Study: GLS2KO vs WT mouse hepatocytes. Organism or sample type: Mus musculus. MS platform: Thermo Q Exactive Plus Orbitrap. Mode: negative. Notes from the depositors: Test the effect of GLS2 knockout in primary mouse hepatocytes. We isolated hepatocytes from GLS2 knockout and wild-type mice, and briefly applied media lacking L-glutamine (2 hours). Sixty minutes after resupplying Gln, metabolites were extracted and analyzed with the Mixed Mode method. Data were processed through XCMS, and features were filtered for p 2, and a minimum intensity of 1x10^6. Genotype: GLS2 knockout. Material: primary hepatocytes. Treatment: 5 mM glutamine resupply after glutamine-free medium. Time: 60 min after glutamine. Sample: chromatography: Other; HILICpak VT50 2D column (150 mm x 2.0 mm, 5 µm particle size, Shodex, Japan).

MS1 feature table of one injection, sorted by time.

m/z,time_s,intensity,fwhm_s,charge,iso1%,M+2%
127.0514,3,2.9e5,7,-,-,-
72.9933,4,9.5e4,14,-,-,-
126.7600,5,1.8e5,5,-,-,-
226.8308,5,6.9e4,90,-,-,-
323.9723,6,1.6e5,84,-,-,-
356.8978,6,1.5e5,85,-,-,-
126.9520,6,5.9e4,8,-,-,-
76.0124,9,5.6e4,5,-,-,-
127.0523,13,5.1e4,6,-,-,-
126.8583,15,5.0e4,10,-,-,-
98.8487,16,3.8e4,7,-,-,-
126.8852,17,7.9e4,7,-,-,-
127.0515,18,5.7e4,4,-,-,-
126.9250,19,8.4e4,8,-,-,-
126.2134,21,4.0e4,4,-,-,-
127.6027,21,3.9e4,4,-,-,-
127.6017,23,3.8e4,3,-,-,-
126.9255,24,7.6e4,8,-,-,-
126.8852,24,9.3e4,9,-,-,-
126.8854,27,5.7e4,6,-,-,-
72.9933,30,6.7e4,14,-,-,-
126.7606,30,5.1e4,7,-,-,-
98.8486,30,4.1e4,10,-,-,-
127.0510,32,2.9e5,7,-,-,-
72.9933,32,6.7e4,4,-,-,-
126.8586,33,5.3e4,19,-,-,-
126.9521,35,5.8e4,8,-,-,-
142.0512,35,4.8e4,94,-,-,-
248.8437,36,3.0e5,83,-,-,-
316.7400,36,1.2e5,86,-,-,-
224.9035,36,1.2e5,90,-,-,-
341.9232,36,1.0e5,83,-,-,-
250.8408,36,8.8e4,83,-,-,-
175.0809,36,6.0e4,93,-,-,-
318.7382,36,5.2e4,59,-,-,-
473.8669,37,6.8e4,82,-,-,-
76.0124,37,5.2e4,5,-,-,-
85.0045,39,9.5e4,25,-,-,-
69.0095,39,8.6e4,19,1,3,9
126.8590,42,4.7e4,8,-,-,-
